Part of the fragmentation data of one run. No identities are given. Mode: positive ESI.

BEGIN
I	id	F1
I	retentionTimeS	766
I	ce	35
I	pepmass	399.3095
|mass/charge|intensity|
|:---|:---|
|399.309|10000|
|129.055|2206|
|296.295|2045|
|67.942|1326|
|373.042|1194|
|66.962|1116|
|71.085|1113|
|74.922|1078|
|101.060|1066|
|220.163|1009|
END

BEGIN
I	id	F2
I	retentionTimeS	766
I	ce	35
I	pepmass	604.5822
|mass/charge|intensity|
|:---|:---|
|604.583|10000|
|177.128|235|
|263.165|201|
|203.225|175|
|248.243|175|
|548.127|171|
|560.747|165|
|231.771|164|
|129.975|164|
|99.108|157|
END

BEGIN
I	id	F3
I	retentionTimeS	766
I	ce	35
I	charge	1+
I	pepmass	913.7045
|mass/charge|intensity|
|:---|:---|
|485.341|10000|
|913.702|2065|
|264.269|1429|
|895.859|1147|
|723.104|1072|
|611.935|1034|
|262.254|975|
|162.914|750|
|93.070|549|
END

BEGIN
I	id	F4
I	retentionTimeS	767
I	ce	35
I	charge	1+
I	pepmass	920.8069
|mass/charge|intensity|
|:---|:---|
|165.091|10000|
|429.374|5825|
|447.384|547|
|205.123|399|
|430.378|261|
|163.112|219|
|191.107|213|
END

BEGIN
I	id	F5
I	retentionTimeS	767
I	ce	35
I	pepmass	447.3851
|mass/charge|intensity|
|:---|:---|
|165.091|10000|
|447.386|8604|
|429.374|6992|
|71.086|5859|
|89.060|5200|
|133.086|3787|
|338.418|3445|
|247.027|3389|
|105.943|3203|
|190.014|3103|
END

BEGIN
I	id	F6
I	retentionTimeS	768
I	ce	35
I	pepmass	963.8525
|mass/charge|intensity|
|:---|:---|
|165.091|10000|
|429.374|3823|
|605.391|878|
|579.617|795|
|309.072|737|
|189.990|671|
|150.021|593|
|108.096|495|
|98.989|468|
END

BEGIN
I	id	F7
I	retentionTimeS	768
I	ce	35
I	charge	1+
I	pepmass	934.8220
|mass/charge|intensity|
|:---|:---|
|165.091|10000|
|430.375|2864|
|429.373|2209|
|877.557|2091|
|806.209|2026|
|343.928|2023|
|166.095|1978|
|252.160|1971|
|151.921|1321|
|134.847|1230|
END

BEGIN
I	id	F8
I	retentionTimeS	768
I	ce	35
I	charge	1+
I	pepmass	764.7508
|mass/charge|intensity|
|:---|:---|
|578.383|10000|
|458.524|9431|
|160.074|7996|
|171.865|7936|
|157.842|7391|
|174.842|7276|
|97.945|5051|
|90.904|4703|
|94.954|3944|
END

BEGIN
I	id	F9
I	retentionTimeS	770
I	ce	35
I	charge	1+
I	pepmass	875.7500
|mass/charge|intensity|
|:---|:---|
|165.091|10000|
|429.374|4722|
|447.385|448|
|205.123|426|
|163.112|258|
|137.096|242|
|177.091|229|
|191.107|203|
END

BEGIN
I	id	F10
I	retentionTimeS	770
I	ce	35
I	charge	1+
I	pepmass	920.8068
|mass/charge|intensity|
|:---|:---|
|165.091|10000|
|429.374|5684|
|447.385|644|
|205.123|436|
|430.378|332|
|867.854|292|
|191.107|245|
|133.086|233|
|177.092|209|
|163.112|202|
END

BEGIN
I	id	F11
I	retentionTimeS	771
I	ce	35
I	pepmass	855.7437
|mass/charge|intensity|
|:---|:---|
|855.742|10000|
|797.716|564|
|577.518|439|
|599.502|349|
|573.486|185|
|165.091|171|
|460.410|165|
|411.469|165|
|95.085|162|
|468.569|147|
END

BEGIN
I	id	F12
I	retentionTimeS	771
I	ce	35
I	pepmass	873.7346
|mass/charge|intensity|
|:---|:---|
|549.432|10000|
|427.359|4761|
|165.091|2291|
|283.134|1544|
|416.368|1283|
|815.733|975|
|203.107|958|
|794.024|913|
|264.268|900|
|445.368|849|
END

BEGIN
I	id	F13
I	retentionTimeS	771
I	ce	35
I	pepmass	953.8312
|mass/charge|intensity|
|:---|:---|
|915.451|10000|
|814.052|9437|
|132.032|9123|
|389.166|8210|
|351.727|8044|
|442.347|8038|
|530.732|7836|
|177.112|7410|
|133.086|7196|
|195.209|6781|
END

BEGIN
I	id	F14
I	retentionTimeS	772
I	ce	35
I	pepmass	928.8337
|mass/charge|intensity|
|:---|:---|
|629.552|10000|
|601.520|3530|
|631.568|2883|
|603.535|2793|
|95.086|1433|
|109.101|844|
|331.812|703|
|121.101|681|
|241.735|597|
|202.883|531|
END

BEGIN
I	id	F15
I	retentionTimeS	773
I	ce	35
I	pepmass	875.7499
|mass/charge|intensity|
|:---|:---|
|165.091|10000|
|429.375|4583|
|577.520|1158|
|603.537|518|
|95.086|463|
|205.122|393|
|447.387|367|
|690.852|358|
|542.923|337|
|163.113|320|
END

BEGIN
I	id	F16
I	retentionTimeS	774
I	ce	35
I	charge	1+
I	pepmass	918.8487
|mass/charge|intensity|
|:---|:---|
|918.856|10000|
|289.786|4446|
|616.752|4128|
|264.269|4065|
|393.484|3835|
|603.387|3743|
|184.159|3379|
|117.940|3164|
|158.141|2964|
|126.053|2935|
END

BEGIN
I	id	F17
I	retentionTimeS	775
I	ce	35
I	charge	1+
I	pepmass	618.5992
|mass/charge|intensity|
|:---|:---|
|618.599|10000|
|257.161|79|
|457.415|76|
|100.864|74|
|84.009|73|
|320.768|73|
|107.031|72|
|244.940|70|
|116.100|65|
|105.997|64|
END

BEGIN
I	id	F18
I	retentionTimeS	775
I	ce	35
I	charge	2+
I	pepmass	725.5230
|mass/charge|intensity|
|:---|:---|
|173.463|10000|
|133.086|3233|
|252.269|2423|
|177.112|2094|
|173.454|1832|
|221.139|1228|
|240.269|1045|
|907.447|897|
|860.714|892|
|914.330|853|
END

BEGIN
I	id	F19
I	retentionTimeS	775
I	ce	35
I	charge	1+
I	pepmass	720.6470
|mass/charge|intensity|
|:---|:---|
|720.646|10000|
|89.023|103|
|181.099|97|
|300.809|96|
|98.876|88|
END

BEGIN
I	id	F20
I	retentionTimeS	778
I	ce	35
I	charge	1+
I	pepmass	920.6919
|mass/charge|intensity|
|:---|:---|
|133.086|10000|
|344.329|7627|
|367.070|6978|
|165.889|6782|
|96.044|4238|
END

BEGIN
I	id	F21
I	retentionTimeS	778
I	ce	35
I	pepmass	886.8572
|mass/charge|intensity|
|:---|:---|
|886.859|10000|
|264.270|411|
|262.254|248|
|604.605|179|
|431.418|159|
|670.648|157|
|547.264|151|
|165.091|142|
|623.541|141|
|742.301|140|
END

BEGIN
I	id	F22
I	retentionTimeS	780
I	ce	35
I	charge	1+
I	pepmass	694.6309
|mass/charge|intensity|
|:---|:---|
|694.630|10000|
|150.875|76|
|178.933|75|
|89.060|72|
|248.150|71|
|183.106|71|
|87.008|70|
|247.750|63|
|117.035|63|
END

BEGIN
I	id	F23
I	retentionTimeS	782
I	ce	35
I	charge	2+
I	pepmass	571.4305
|mass/charge|intensity|
|:---|:---|
|173.462|10000|
|133.086|6621|
|573.365|5098|
|147.355|4514|
|177.112|4253|
|372.234|3513|
|373.235|3201|
|555.438|2834|
|147.366|2644|
|371.229|2250|
END

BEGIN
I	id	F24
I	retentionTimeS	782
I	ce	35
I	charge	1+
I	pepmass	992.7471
|mass/charge|intensity|
|:---|:---|
|779.376|10000|
|181.135|9995|
|578.083|9043|
|165.092|8579|
|321.738|8262|
|155.887|8213|
|165.190|8120|
|178.021|8022|
|112.012|6665|
|98.064|4775|
END

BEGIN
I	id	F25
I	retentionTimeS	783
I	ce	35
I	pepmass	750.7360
|mass/charge|intensity|
|:---|:---|
|594.254|10000|
|237.221|8130|
|163.149|7719|
|264.269|7692|
|168.183|6250|
|149.133|5928|
|97.102|5301|
|95.085|5003|
|111.041|4863|
|89.060|4455|
END

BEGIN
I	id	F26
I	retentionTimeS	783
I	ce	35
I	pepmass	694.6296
|mass/charge|intensity|
|:---|:---|
|694.631|10000|
|240.301|314|
|490.422|295|
|609.305|276|
|297.275|272|
|107.973|263|
|149.905|257|
|510.137|245|
END

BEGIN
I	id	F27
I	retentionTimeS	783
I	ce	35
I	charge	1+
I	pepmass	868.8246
|mass/charge|intensity|
|:---|:---|
|868.825|10000|
|850.824|6250|
|864.504|2807|
|580.530|2557|
|212.970|2263|
|172.803|2258|
|193.072|2255|
|183.886|1956|
|117.887|1808|
|141.077|1774|
END

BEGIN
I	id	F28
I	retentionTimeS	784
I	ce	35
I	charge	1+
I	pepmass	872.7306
|mass/charge|intensity|
|:---|:---|
|187.076|10000|
|717.528|9555|
|165.091|8738|
|419.206|5867|
|95.086|5824|
|149.133|5638|
|217.122|5615|
|123.117|5245|
|553.884|5193|
|329.904|5095|
END

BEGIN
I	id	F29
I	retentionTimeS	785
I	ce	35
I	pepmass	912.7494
|mass/charge|intensity|
|:---|:---|
|269.905|10000|
|259.959|9284|
|605.607|8870|
|246.012|8512|
|257.946|7839|
|258.753|7789|
|240.244|7607|
|232.743|7091|
|295.718|6951|
|173.056|6540|
END

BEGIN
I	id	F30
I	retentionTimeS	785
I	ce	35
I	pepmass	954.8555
|mass/charge|intensity|
|:---|:---|
|312.179|10000|
|742.464|9338|
|456.697|8349|
|542.603|8289|
|684.304|8247|
|838.745|8183|
|615.355|8166|
|412.760|7907|
|293.242|7487|
|201.915|7110|
END

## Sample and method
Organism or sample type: Homo sapiens
Acquired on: Obitrap ID-X Tribrid
Sample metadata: clinical group: deceased body donor; decomposition stage: Skeletonised; time: 219 days post-mortem; method: reversed-phase C18, positive ESI, lipidomics; material: tibial bone
Dataset: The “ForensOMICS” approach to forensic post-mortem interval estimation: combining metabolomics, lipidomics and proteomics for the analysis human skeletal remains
